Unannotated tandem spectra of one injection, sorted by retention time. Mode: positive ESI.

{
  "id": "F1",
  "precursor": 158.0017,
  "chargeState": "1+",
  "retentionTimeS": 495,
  "msms": [[58.9707, 161], [70.9703, 205], [72.0779, 172], [72.9877, 425], [91.0553, 205], [92.0269, 162], [102.0126, 268], [120.0227, 187], [121.0505, 999], [146.0608, 467]]
}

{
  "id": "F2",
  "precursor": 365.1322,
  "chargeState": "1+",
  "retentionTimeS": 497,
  "msms": [[60.0431, 77], [70.0642, 154], [105.0344, 108], [151.0862, 97], [207.1496, 90], [234.1352, 124], [243.1035, 122], [247.0881, 77], [275.1034, 169], [365.1365, 999]]
}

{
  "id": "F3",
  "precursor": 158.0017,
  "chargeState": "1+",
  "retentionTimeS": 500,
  "msms": [[56.0505, 135], [72.9847, 244], [80.9733, 74], [84.9599, 389], [88.9846, 102], [102.0133, 173], [116.0727, 230], [119.0823, 107], [121.0177, 71], [121.0513, 999]]
}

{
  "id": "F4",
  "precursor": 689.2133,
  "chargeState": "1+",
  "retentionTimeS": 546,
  "msms": [[204.1121, 46], [243.9411, 24], [485.1044, 21], [506.0031, 32], [572.0598, 38], [573.1219, 56], [576.1685, 43], [589.1171, 33], [653.1932, 22], [689.2198, 999]]
}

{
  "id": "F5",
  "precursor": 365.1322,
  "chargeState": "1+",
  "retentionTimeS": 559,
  "msms": [[57.0676, 174], [98.9835, 172], [130.0834, 128], [183.0811, 202], [203.0507, 202], [239.0261, 196], [240.0314, 259], [265.0794, 152], [266.8788, 129], [365.1371, 999]]
}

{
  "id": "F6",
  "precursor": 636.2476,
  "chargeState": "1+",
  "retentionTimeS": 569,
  "msms": [[151.0993, 14], [233.0359, 14], [289.1086, 22], [321.0548, 15], [337.0455, 71], [429.1266, 21], [455.1428, 14], [532.2736, 21], [536.1505, 27], [636.2534, 999]]
}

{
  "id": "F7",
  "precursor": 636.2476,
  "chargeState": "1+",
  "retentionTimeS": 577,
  "msms": [[249.1169, 17], [249.1566, 12], [265.0182, 13], [290.0553, 16], [301.0247, 18], [336.2481, 18], [337.0429, 20], [396.1775, 19], [404.0668, 21], [636.2540, 999]]
}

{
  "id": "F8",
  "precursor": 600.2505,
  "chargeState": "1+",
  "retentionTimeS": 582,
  "msms": [[278.0588, 38], [281.0597, 31], [399.8999, 40], [414.1552, 107], [415.1622, 35], [496.1584, 57], [514.1691, 37], [583.2293, 161], [585.2251, 72], [600.2574, 999]]
}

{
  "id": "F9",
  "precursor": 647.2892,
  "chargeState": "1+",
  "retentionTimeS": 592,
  "msms": [[202.0473, 6], [459.1046, 15], [479.1906, 8], [546.5868, 10], [567.3483, 6], [568.3500, 7], [570.7704, 13], [574.1615, 13], [643.3083, 6], [647.2959, 999]]
}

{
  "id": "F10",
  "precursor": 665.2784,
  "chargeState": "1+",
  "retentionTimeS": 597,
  "msms": [[145.1254, 7], [159.0785, 8], [307.0883, 11], [523.1733, 7], [598.2884, 13], [620.2512, 14], [621.2516, 13], [647.2241, 7], [649.2134, 7], [665.2848, 999]]
}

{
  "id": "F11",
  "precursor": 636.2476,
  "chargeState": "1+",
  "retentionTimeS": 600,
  "msms": [[175.9992, 12], [235.0496, 9], [250.0305, 7], [295.0703, 9], [296.1927, 7], [337.0446, 13], [465.1440, 8], [521.0438, 7], [536.1526, 10], [636.2533, 999]]
}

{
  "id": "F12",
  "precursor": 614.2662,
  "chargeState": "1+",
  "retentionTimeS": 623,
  "msms": [[249.0423, 34], [299.0668, 39], [315.0668, 66], [326.0789, 39], [389.1289, 43], [414.1547, 94], [415.1553, 37], [483.5535, 41], [496.1593, 102], [614.2712, 999]]
}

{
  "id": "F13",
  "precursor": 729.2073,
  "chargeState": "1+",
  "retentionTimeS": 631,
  "msms": [[94.0642, 41], [319.9786, 48], [430.8497, 66], [497.1639, 47], [614.2650, 79], [623.0083, 47], [629.2096, 60], [659.2241, 71], [712.2006, 58], [729.2175, 999]]
}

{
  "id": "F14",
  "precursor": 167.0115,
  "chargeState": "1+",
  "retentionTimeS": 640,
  "msms": [[56.9634, 151], [58.0643, 146], [67.9340, 125], [84.9596, 999], [85.9464, 111], [88.9798, 484], [98.9847, 75], [128.0244, 199], [129.0294, 102], [130.1602, 131]]
}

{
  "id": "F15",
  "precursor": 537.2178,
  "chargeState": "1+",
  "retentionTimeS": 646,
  "msms": [[189.0877, 111], [265.0868, 102], [272.9712, 80], [293.0910, 84], [311.0913, 999], [312.0944, 118], [315.1146, 239], [329.1006, 186], [420.1783, 79], [523.2321, 325]]
}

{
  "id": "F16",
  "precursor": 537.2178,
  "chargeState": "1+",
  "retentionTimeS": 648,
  "msms": [[212.0335, 354], [249.1239, 324], [297.1042, 462], [311.0875, 854], [312.0986, 565], [313.0901, 407], [315.1112, 525], [333.1245, 785], [495.2354, 306], [523.2307, 999]]
}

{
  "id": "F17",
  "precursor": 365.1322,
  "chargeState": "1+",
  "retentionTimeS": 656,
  "msms": [[70.0641, 159], [97.0239, 134], [124.9912, 161], [136.0523, 133], [138.0527, 141], [232.1658, 103], [251.0885, 107], [279.0664, 304], [307.1090, 165], [365.1370, 999]]
}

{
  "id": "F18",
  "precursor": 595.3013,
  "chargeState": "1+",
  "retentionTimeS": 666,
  "msms": [[234.0814, 18], [255.1469, 16], [323.2075, 34], [408.2525, 12], [423.2171, 24], [425.2130, 14], [494.2589, 18], [551.3210, 24], [566.6575, 14], [595.3056, 999]]
}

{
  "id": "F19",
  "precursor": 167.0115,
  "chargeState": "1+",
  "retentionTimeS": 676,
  "msms": [[56.0485, 144], [56.9632, 236], [77.0377, 305], [84.9397, 198], [84.9589, 999], [86.9652, 161], [88.9805, 315], [98.9832, 311], [130.0202, 137], [141.0690, 124]]
}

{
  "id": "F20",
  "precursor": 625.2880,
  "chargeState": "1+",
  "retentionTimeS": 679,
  "msms": [[179.0490, 33], [285.1112, 42], [316.1521, 31], [339.1788, 35], [358.1011, 39], [409.1765, 56], [518.2333, 38], [525.2769, 58], [552.2291, 36], [625.2955, 999]]
}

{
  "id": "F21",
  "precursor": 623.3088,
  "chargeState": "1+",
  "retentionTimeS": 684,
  "msms": [[131.1065, 10], [323.0892, 11], [324.0475, 16], [406.1621, 15], [423.1886, 29], [441.1972, 10], [479.2180, 11], [550.2565, 30], [605.2941, 9], [623.3154, 999]]
}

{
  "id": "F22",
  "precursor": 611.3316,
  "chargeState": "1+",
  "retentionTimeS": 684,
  "msms": [[183.1095, 37], [283.1257, 24], [287.0513, 49], [339.9779, 20], [351.2008, 25], [374.9220, 23], [383.2255, 28], [496.1642, 24], [525.3186, 22], [611.3380, 999]]
}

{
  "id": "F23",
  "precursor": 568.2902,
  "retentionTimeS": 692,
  "msms": [[183.1100, 21], [208.0921, 17], [283.1283, 86], [383.2261, 110], [421.2363, 18], [423.2190, 37], [483.2419, 194], [484.2492, 35], [485.2465, 23], [568.2953, 999]]
}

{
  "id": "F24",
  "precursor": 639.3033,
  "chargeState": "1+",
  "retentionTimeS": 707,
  "msms": [[237.0333, 10], [239.0701, 22], [424.1910, 10], [439.1866, 17], [440.1875, 12], [522.2055, 10], [566.2538, 13], [595.3150, 10], [609.3057, 13], [639.3098, 999]]
}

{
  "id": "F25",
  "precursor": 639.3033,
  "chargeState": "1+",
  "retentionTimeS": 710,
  "msms": [[167.1190, 38], [239.0686, 54], [309.1635, 56], [323.8974, 35], [376.2210, 23], [556.5728, 63], [582.7656, 27], [592.3022, 22], [609.3073, 23], [639.3107, 999]]
}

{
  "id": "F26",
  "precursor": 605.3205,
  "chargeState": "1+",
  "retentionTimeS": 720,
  "msms": [[133.0851, 24], [181.0562, 10], [222.0965, 13], [233.1256, 10], [306.1140, 11], [389.2130, 23], [433.1011, 11], [449.1241, 9], [489.2305, 18], [605.3265, 999]]
}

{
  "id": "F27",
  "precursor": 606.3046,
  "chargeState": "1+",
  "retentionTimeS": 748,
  "msms": [[148.0889, 65], [156.9500, 33], [288.2038, 20], [305.1107, 32], [325.1492, 21], [481.4632, 21], [482.7992, 65], [505.2251, 64], [507.3319, 26], [606.3111, 999]]
}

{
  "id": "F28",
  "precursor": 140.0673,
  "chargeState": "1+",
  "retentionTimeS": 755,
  "msms": [[56.9638, 836], [60.9865, 547], [78.9979, 134], [79.0194, 183], [80.9736, 512], [88.0229, 158], [96.0775, 281], [98.9840, 999], [100.1100, 137], [102.0131, 122]]
}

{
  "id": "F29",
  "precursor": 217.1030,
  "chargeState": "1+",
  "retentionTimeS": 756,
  "msms": [[96.9601, 999], [106.9918, 450], [116.9754, 551], [120.9681, 307], [124.9660, 280], [137.9879, 346], [145.0836, 486], [149.9960, 289], [150.0766, 737], [217.1049, 655]]
}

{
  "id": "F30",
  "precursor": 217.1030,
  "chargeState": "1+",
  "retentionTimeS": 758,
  "msms": [[56.0488, 730], [96.9606, 999], [97.9924, 562], [108.0546, 538], [114.9691, 402], [116.9451, 396], [134.0876, 324], [161.1348, 588], [205.1232, 656], [217.1067, 799]]
}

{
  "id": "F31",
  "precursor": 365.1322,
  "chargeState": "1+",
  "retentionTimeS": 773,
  "msms": [[132.0644, 134], [146.0596, 60], [214.9176, 127], [217.1149, 86], [219.9994, 60], [325.2286, 85], [327.1287, 114], [340.1977, 68], [352.8087, 62], [365.1353, 999]]
}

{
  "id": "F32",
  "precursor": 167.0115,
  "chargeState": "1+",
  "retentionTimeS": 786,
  "msms": [[55.9341, 60], [78.9976, 163], [84.9595, 999], [88.9809, 120], [98.9851, 153], [108.9601, 68], [110.0126, 70], [128.0257, 176], [141.0558, 118], [149.0198, 115]]
}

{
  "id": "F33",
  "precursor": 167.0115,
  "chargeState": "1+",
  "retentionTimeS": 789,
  "msms": [[55.0531, 102], [78.9949, 274], [84.9368, 134], [84.9599, 999], [88.9818, 248], [98.0586, 122], [110.0340, 111], [115.0544, 115], [130.0206, 192], [151.0774, 145]]
}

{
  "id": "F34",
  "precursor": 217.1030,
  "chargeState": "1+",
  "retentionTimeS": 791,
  "msms": [[55.0156, 148], [56.9642, 270], [86.0175, 138], [94.9648, 244], [96.9608, 724], [124.9692, 160], [137.0580, 142], [201.0667, 183], [205.1244, 186], [217.1045, 999]]
}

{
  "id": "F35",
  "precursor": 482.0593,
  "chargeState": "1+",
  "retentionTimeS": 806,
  "msms": [[127.0391, 361], [210.1335, 455], [214.9174, 581], [338.2146, 569], [344.9914, 317], [366.2123, 349], [384.2226, 999], [437.1735, 333], [441.2443, 668], [482.0644, 447]]
}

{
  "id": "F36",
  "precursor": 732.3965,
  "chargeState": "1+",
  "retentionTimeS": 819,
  "msms": [[98.0723, 10], [127.0984, 15], [598.3684, 7], [599.3585, 6], [626.3619, 36], [627.3618, 12], [688.3812, 14], [704.4113, 19], [714.3967, 16], [732.4034, 999]]
}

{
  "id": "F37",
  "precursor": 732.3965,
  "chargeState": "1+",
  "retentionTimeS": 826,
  "msms": [[339.2111, 11], [532.7904, 10], [583.3331, 14], [608.3508, 10], [626.3604, 29], [627.3620, 22], [690.3888, 20], [704.4056, 13], [705.4156, 12], [732.4042, 999]]
}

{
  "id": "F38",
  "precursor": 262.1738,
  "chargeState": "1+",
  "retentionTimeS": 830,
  "msms": [[69.0697, 153], [151.0991, 52], [189.0904, 92], [194.1037, 999], [195.1066, 112], [223.2051, 40]]
}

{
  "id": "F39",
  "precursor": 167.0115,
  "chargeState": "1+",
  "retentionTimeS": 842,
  "msms": [[57.0677, 85], [67.9337, 107], [84.9593, 999], [88.9815, 241], [92.0468, 92], [106.9918, 87], [114.0548, 130], [128.0261, 238], [128.0569, 204], [152.0646, 121]]
}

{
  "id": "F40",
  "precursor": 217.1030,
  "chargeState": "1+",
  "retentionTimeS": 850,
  "msms": [[58.0643, 369], [116.9757, 458], [124.9656, 455], [148.1098, 225], [152.9870, 253], [161.0560, 306], [163.0758, 240], [173.0955, 331], [205.1217, 328], [217.1060, 999]]
}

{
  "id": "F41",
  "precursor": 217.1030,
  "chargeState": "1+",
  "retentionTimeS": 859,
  "msms": [[69.0718, 205], [93.9267, 377], [96.9595, 166], [105.0520, 134], [109.0648, 188], [149.0837, 235], [163.0759, 540], [200.1254, 144], [204.1257, 263], [217.1062, 999]]
}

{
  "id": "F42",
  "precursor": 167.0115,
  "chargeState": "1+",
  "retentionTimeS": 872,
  "msms": [[56.9635, 56], [59.0481, 138], [67.9337, 88], [70.0642, 84], [84.9367, 60], [84.9593, 999], [92.0506, 220], [95.0489, 107], [128.0257, 184], [130.0204, 72]]
}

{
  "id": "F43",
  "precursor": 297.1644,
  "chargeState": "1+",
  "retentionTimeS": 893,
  "msms": [[57.0689, 237], [84.9597, 592], [98.9829, 583], [127.0133, 280], [140.9173, 561], [170.9268, 437], [214.9211, 361], [253.1201, 252], [256.2060, 239], [297.1656, 999]]
}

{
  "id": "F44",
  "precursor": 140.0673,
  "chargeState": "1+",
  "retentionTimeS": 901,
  "msms": [[52.9990, 114], [56.9645, 379], [60.0439, 101], [60.9863, 283], [61.0069, 247], [70.0124, 171], [80.9737, 258], [96.0769, 236], [98.9849, 999], [100.1105, 213]]
}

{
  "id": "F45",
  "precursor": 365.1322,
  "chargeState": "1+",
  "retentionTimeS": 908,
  "msms": [[107.9669, 120], [140.0691, 145], [147.0984, 226], [155.0290, 132], [166.0496, 89], [204.0852, 181], [231.0830, 116], [267.0658, 183], [308.2085, 94], [365.1358, 999]]
}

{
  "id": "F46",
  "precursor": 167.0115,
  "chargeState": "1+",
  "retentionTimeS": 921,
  "msms": [[55.0530, 92], [57.0688, 164], [65.0393, 193], [82.0134, 129], [84.0281, 118], [84.9591, 999], [128.0259, 374], [129.0290, 154], [130.0217, 120], [152.0635, 106]]
}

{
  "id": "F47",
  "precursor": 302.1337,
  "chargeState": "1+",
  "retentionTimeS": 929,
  "msms": [[84.9591, 56], [150.1288, 458], [167.0687, 999], [168.0705, 104], [205.1576, 73], [210.9779, 44], [250.1901, 62], [261.0705, 47], [268.2069, 80], [302.1353, 64]]
}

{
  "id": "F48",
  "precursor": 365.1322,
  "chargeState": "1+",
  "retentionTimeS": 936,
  "msms": [[72.0806, 92], [73.0848, 101], [99.0399, 239], [115.0840, 79], [127.0146, 108], [238.0648, 92], [278.1064, 153], [284.8918, 137], [348.2587, 193], [365.1349, 999]]
}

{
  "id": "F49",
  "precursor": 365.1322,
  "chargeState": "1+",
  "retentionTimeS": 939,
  "msms": [[80.9454, 105], [151.0689, 85], [153.0226, 77], [157.1102, 130], [163.0738, 114], [182.0631, 91], [203.0503, 84], [243.1021, 76], [330.2370, 82], [365.1346, 999]]
}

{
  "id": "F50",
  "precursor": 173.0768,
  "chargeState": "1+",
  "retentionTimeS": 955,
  "msms": [[58.9606, 508], [59.0764, 64], [75.0250, 454], [80.9452, 460], [90.9822, 94], [91.0543, 717], [106.9918, 281], [121.0290, 549], [121.0518, 281], [147.0789, 999]]
}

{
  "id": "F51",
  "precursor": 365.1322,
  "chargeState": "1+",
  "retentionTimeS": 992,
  "msms": [[64.0197, 112], [139.0740, 256], [159.0781, 166], [216.1420, 154], [256.9041, 180], [266.8834, 95], [313.1881, 94], [321.1669, 238], [350.2038, 166], [365.1371, 999]]
}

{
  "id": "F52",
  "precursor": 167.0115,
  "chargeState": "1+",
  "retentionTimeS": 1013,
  "msms": [[84.9596, 126], [88.9817, 86], [92.0501, 494], [93.0574, 231], [98.9850, 89], [108.0428, 58], [116.9905, 80], [128.0258, 999], [128.1085, 107], [130.0213, 55]]
}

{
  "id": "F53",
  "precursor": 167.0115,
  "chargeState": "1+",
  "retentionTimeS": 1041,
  "msms": [[72.0782, 42], [83.0739, 41], [84.9592, 382], [92.0493, 430], [93.0565, 187], [98.9843, 61], [125.9690, 51], [128.0264, 999], [129.0290, 50], [130.0239, 156]]
}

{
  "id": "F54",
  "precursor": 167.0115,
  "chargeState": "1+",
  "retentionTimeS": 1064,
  "msms": [[65.0375, 163], [84.9593, 172], [92.0499, 443], [93.0574, 114], [98.9814, 39], [128.0263, 999], [129.0328, 50], [130.0226, 147], [130.1592, 42]]
}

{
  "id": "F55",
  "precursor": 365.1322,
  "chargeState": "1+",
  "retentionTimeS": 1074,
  "msms": [[99.0719, 71], [129.9415, 82], [140.0667, 72], [165.0818, 141], [210.1493, 117], [214.1228, 79], [225.0377, 70], [304.9480, 76], [319.1501, 72], [365.1355, 999]]
}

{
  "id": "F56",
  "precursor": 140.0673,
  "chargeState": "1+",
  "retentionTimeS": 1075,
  "msms": [[56.9637, 414], [58.9606, 79], [62.9628, 97], [70.0127, 326], [79.0166, 107], [80.9734, 535], [96.0774, 107], [98.9846, 999], [100.1130, 373], [102.0124, 88]]
}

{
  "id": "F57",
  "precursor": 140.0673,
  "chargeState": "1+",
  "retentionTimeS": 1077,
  "msms": [[56.9643, 322], [60.9868, 143], [61.0065, 190], [64.0037, 86], [69.0466, 71], [70.0117, 120], [80.9736, 238], [96.0774, 98], [98.9843, 999], [100.1120, 166]]
}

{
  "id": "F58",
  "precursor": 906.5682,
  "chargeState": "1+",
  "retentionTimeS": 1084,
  "msms": [[85.0842, 10], [151.1077, 13], [205.1038, 13], [694.4669, 10], [713.1888, 9], [713.9917, 10], [753.3306, 10], [823.1340, 9], [878.6498, 11], [906.5789, 999]]
}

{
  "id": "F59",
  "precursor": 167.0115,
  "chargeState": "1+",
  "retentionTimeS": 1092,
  "msms": [[65.0384, 43], [78.9977, 39], [84.9596, 130], [92.0495, 250], [93.0558, 81], [128.0263, 999], [130.0253, 64]]
}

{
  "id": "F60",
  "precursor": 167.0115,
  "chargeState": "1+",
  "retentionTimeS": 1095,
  "msms": [[84.9593, 135], [88.9819, 44], [92.0497, 435], [93.0566, 86], [98.9849, 48], [110.0577, 62], [128.0263, 999], [129.0294, 49], [130.0216, 46], [154.0797, 47]]
}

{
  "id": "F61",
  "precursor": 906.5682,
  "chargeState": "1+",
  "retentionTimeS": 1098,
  "msms": [[91.0546, 14], [92.0479, 26], [140.0679, 37], [156.0422, 15], [246.1490, 23], [288.9205, 21], [442.2200, 18], [522.8893, 15], [564.3806, 15], [906.5776, 999]]
}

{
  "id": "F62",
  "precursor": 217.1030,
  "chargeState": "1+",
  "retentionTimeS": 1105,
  "msms": [[54.9380, 143], [62.9807, 294], [96.9597, 359], [121.1038, 145], [125.0589, 194], [127.0788, 167], [147.0809, 262], [163.0803, 164], [205.1203, 209], [217.1040, 999]]
}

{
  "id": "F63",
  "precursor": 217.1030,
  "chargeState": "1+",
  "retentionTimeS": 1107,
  "msms": [[102.1009, 174], [115.0758, 93], [138.9870, 88], [148.0187, 101], [151.0765, 163], [175.1115, 111], [199.1490, 101], [203.1425, 148], [205.1204, 155], [217.1060, 999]]
}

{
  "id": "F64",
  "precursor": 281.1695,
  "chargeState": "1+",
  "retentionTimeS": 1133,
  "msms": [[110.0600, 662], [126.0544, 587], [166.0960, 466], [176.1412, 617], [179.1051, 539], [181.0532, 739], [184.1736, 726], [198.9385, 616], [266.1733, 999], [281.1704, 857]]
}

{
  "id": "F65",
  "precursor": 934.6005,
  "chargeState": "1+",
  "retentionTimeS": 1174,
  "msms": [[130.1584, 14], [237.0532, 10], [443.0564, 11], [566.1964, 10], [646.4591, 15], [702.1079, 11], [754.8492, 13], [772.5018, 10], [851.9684, 14], [934.6083, 999]]
}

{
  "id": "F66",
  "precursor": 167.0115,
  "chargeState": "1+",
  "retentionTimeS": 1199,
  "msms": [[65.0377, 128], [84.9590, 43], [92.0497, 316], [93.0575, 121], [98.9843, 30], [128.0262, 999], [129.0293, 68], [130.0236, 150], [130.1584, 36]]
}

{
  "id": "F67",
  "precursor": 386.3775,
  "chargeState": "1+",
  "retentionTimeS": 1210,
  "msms": [[75.0253, 374], [87.0426, 46], [102.0733, 82], [104.0530, 70], [120.0846, 93], [122.0625, 45], [148.1097, 96], [190.1217, 30], [325.3153, 43], [386.3817, 999]]
}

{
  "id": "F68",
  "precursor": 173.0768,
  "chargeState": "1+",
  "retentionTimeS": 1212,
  "msms": [[71.0660, 122], [90.9758, 999], [94.9651, 92], [113.0719, 233], [121.0290, 844], [131.0867, 146], [136.0200, 88], [147.1144, 250]]
}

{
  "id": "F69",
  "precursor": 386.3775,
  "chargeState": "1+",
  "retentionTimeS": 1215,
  "msms": [[61.0112, 36], [75.0257, 498], [89.0594, 54], [93.0361, 57], [102.0729, 68], [107.9638, 42], [120.0842, 43], [210.1487, 62], [347.2150, 36], [386.3806, 999]]
}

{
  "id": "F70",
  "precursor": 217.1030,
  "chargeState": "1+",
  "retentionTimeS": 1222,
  "msms": [[84.9591, 183], [96.9602, 219], [97.0991, 125], [114.9728, 48], [138.0618, 56], [163.1148, 53], [204.0913, 56], [204.9316, 105], [205.1239, 85], [217.1067, 999]]
}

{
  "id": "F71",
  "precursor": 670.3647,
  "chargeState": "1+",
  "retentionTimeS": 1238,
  "msms": [[349.1058, 73], [407.2137, 56], [457.2559, 196], [535.3029, 867], [536.3075, 200], [537.3088, 120], [592.3244, 237], [593.3282, 52], [594.3299, 55], [670.3701, 999]]
}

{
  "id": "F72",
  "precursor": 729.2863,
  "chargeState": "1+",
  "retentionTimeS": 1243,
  "msms": [[221.1394, 51], [281.1004, 85], [299.1089, 41], [411.3203, 55], [453.1694, 44], [471.1773, 42], [519.1104, 56], [539.2099, 107], [540.2073, 53], [729.2940, 999]]
}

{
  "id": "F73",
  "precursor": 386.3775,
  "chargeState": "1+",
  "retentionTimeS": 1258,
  "msms": [[75.0261, 518], [87.0436, 41], [102.0724, 102], [103.0770, 38], [104.0526, 90], [120.0843, 55], [287.1496, 77], [331.0553, 59], [368.3665, 43], [386.3808, 999]]
}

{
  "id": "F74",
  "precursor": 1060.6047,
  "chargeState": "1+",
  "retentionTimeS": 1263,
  "msms": [[329.9103, 7], [438.9695, 6], [638.6704, 5], [812.5052, 7], [864.4142, 7], [1016.5792, 23], [1033.6233, 7], [1054.2961, 6], [1056.9579, 8], [1060.6155, 999]]
}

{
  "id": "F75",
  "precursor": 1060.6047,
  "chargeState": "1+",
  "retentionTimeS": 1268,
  "msms": [[358.2190, 36], [431.0679, 20], [649.8306, 25], [692.9609, 22], [818.4851, 33], [1009.6815, 20], [1016.5580, 20], [1016.6021, 18], [1055.7059, 19], [1060.6171, 999]]
}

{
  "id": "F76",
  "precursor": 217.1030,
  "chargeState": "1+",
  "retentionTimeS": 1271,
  "msms": [[55.9349, 187], [83.0486, 56], [95.0490, 55], [124.9661, 133], [133.0642, 88], [149.1337, 57], [155.0877, 64], [161.0955, 51], [195.0688, 54], [217.1048, 999]]
}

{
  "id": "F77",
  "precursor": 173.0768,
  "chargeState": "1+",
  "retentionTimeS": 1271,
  "msms": [[63.0018, 269], [95.0878, 44], [117.0579, 546], [121.0291, 608], [130.0637, 959], [135.0542, 902], [135.0904, 745], [147.1228, 215], [149.0235, 999]]
}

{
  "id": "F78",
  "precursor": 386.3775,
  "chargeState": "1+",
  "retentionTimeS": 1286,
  "msms": [[75.0262, 271], [79.0207, 33], [89.0602, 25], [101.0416, 60], [102.0727, 82], [118.0688, 29], [120.0845, 67], [122.0625, 29], [261.1101, 29], [386.3806, 999]]
}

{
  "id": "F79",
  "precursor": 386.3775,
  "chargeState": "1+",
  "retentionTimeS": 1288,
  "msms": [[75.0257, 293], [76.0254, 27], [88.0580, 38], [104.0532, 31], [120.0840, 135], [122.0627, 60], [122.1041, 29], [347.1387, 44], [360.2106, 31], [386.3806, 999]]
}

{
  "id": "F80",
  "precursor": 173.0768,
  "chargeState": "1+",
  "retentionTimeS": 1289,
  "msms": [[51.0092, 556], [59.0614, 722], [67.0506, 345], [71.0587, 999], [71.0718, 235], [93.0678, 483], [94.9682, 304], [104.0096, 298], [107.0493, 335], [135.0462, 410]]
}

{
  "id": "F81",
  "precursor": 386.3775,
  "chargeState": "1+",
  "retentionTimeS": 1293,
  "msms": [[75.0265, 340], [76.0265, 31], [102.0735, 49], [104.0524, 84], [106.0679, 25], [120.0428, 32], [120.0843, 120], [122.0620, 33], [340.3396, 24], [386.3816, 999]]
}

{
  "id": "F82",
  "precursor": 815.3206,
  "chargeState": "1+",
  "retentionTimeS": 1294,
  "msms": [[195.0635, 104], [292.9002, 74], [299.1115, 151], [326.0043, 109], [367.1320, 83], [504.1236, 84], [539.2112, 107], [557.2191, 112], [774.4436, 96], [815.3304, 999]]
}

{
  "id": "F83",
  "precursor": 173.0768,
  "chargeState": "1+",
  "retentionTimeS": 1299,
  "msms": [[72.9895, 521], [74.0221, 999], [86.0654, 128], [92.0370, 891], [136.0209, 133], [148.0762, 599], [173.0731, 170]]
}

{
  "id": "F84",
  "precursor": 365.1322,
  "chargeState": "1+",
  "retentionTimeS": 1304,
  "msms": [[59.0482, 97], [111.0158, 105], [227.0698, 103], [232.1713, 75], [240.0266, 67], [245.1087, 66], [262.2283, 69], [279.1744, 67], [349.1246, 65], [365.1358, 999]]
}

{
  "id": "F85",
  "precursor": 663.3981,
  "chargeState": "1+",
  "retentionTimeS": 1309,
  "msms": [[147.1186, 19], [246.1519, 20], [247.1525, 16], [417.2292, 16], [495.2643, 19], [551.3259, 34], [607.3997, 22], [633.2225, 14], [634.7211, 18], [663.4051, 999]]
}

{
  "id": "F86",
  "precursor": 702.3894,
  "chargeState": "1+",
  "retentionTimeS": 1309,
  "msms": [[489.2851, 168], [524.3144, 50], [567.3297, 491], [568.3329, 169], [569.3347, 50], [624.3507, 180], [625.3561, 53], [626.3550, 46], [690.7265, 43], [702.3976, 999]]
}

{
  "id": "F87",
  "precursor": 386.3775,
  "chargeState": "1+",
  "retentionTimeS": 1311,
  "msms": [[72.0789, 26], [73.0466, 26], [75.0261, 216], [77.0047, 32], [88.0571, 31], [89.0603, 27], [102.0732, 104], [104.0531, 39], [120.0839, 80], [386.3817, 999]]
}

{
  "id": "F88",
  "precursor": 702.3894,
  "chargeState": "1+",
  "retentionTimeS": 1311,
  "msms": [[407.7867, 56], [490.2874, 39], [534.0143, 37], [551.3345, 84], [564.0444, 47], [567.3319, 301], [568.3305, 293], [624.3492, 95], [625.3536, 42], [702.3961, 999]]
}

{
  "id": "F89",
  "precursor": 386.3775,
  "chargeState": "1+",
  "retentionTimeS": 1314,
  "msms": [[75.0266, 412], [76.0275, 49], [93.0374, 35], [102.0728, 64], [104.0524, 33], [120.0845, 141], [121.0863, 21], [245.1147, 24], [333.1635, 22], [386.3816, 999]]
}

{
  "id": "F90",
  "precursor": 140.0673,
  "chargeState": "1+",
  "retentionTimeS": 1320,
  "msms": [[56.9634, 123], [58.0663, 57], [74.0989, 42], [78.9948, 52], [79.0167, 125], [80.9736, 242], [83.0862, 35], [88.0236, 38], [98.9844, 999], [100.1121, 319]]
}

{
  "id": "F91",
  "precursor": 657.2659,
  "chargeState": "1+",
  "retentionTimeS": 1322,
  "msms": [[97.0997, 46], [281.1002, 45], [295.1152, 89], [381.1523, 154], [385.1487, 92], [467.1908, 100], [471.1813, 71], [553.2248, 71], [558.2222, 47], [657.2709, 999]]
}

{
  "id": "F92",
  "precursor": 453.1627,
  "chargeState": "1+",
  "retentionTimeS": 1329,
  "msms": [[90.9777, 74], [172.0694, 67], [184.0977, 60], [201.1638, 118], [239.0266, 73], [287.2038, 48], [299.2094, 65], [339.2556, 44], [395.3807, 38], [453.1665, 999]]
}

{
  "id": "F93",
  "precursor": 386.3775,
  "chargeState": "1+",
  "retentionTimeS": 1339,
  "msms": [[57.0696, 27], [73.0646, 28], [75.0260, 385], [88.0576, 43], [102.0730, 102], [104.0529, 102], [116.0913, 27], [120.0839, 90], [309.2614, 31], [386.3813, 999]]
}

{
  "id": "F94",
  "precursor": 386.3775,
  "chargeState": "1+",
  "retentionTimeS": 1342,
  "msms": [[75.0256, 235], [76.0252, 17], [89.0601, 22], [102.0730, 57], [104.0521, 67], [120.0834, 62], [122.0632, 12], [130.0716, 14], [369.3733, 12], [386.3814, 999]]
}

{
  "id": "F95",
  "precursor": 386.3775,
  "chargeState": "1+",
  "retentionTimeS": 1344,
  "msms": [[75.0261, 471], [76.0293, 30], [77.0232, 30], [93.0351, 31], [102.0733, 126], [104.0522, 74], [120.0840, 125], [269.2436, 21], [368.3721, 31], [386.3820, 999]]
}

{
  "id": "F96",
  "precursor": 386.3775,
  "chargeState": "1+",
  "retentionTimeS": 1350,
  "msms": [[75.0258, 398], [76.0250, 27], [77.0229, 45], [88.0584, 25], [102.0731, 87], [104.0522, 55], [116.0879, 32], [120.0844, 93], [347.1806, 22], [386.3814, 999]]
}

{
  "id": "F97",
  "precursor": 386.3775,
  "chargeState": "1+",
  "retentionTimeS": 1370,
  "msms": [[72.0811, 44], [75.0257, 348], [93.0360, 29], [102.0731, 57], [103.0738, 27], [104.0527, 68], [120.0857, 32], [231.0804, 27], [368.3650, 27], [386.3817, 999]]
}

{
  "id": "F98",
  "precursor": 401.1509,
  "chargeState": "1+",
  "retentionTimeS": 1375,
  "msms": [[131.0081, 390], [132.0109, 35], [207.0996, 30], [283.2608, 26], [284.2675, 33], [291.0352, 20], [293.1361, 159], [315.1199, 54], [332.2183, 15], [401.1549, 999]]
}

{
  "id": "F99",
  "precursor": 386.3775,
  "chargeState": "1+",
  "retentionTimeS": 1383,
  "msms": [[72.0809, 20], [75.0258, 490], [76.0255, 20], [88.0581, 35], [102.0732, 108], [104.0522, 38], [108.0458, 21], [120.0841, 120], [136.9209, 36], [386.3817, 999]]
}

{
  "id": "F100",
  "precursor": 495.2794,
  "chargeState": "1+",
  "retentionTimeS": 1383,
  "msms": [[145.1014, 681], [147.1186, 833], [165.0666, 767], [166.0508, 702], [199.0765, 759], [212.1600, 651], [230.0822, 842], [267.2061, 999], [477.2751, 772], [477.3792, 763]]
}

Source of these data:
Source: Streptomyces sp.
Study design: An endophytic Streptomyces strain from Citrus was cultured in two media and analysed by LC-MS for molecular networking. Culture broth (Meio) and mycelium (Micelio) extracts, some with XAD resin, were compared.
This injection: strain: CBMAI 2043; extract: XAD resin adsorption; material: culture broth
Data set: Endophytic Streptomyces sp. CBMAI 2043
Keywords: Streptomyces, endophytic, Citrus
MassIVE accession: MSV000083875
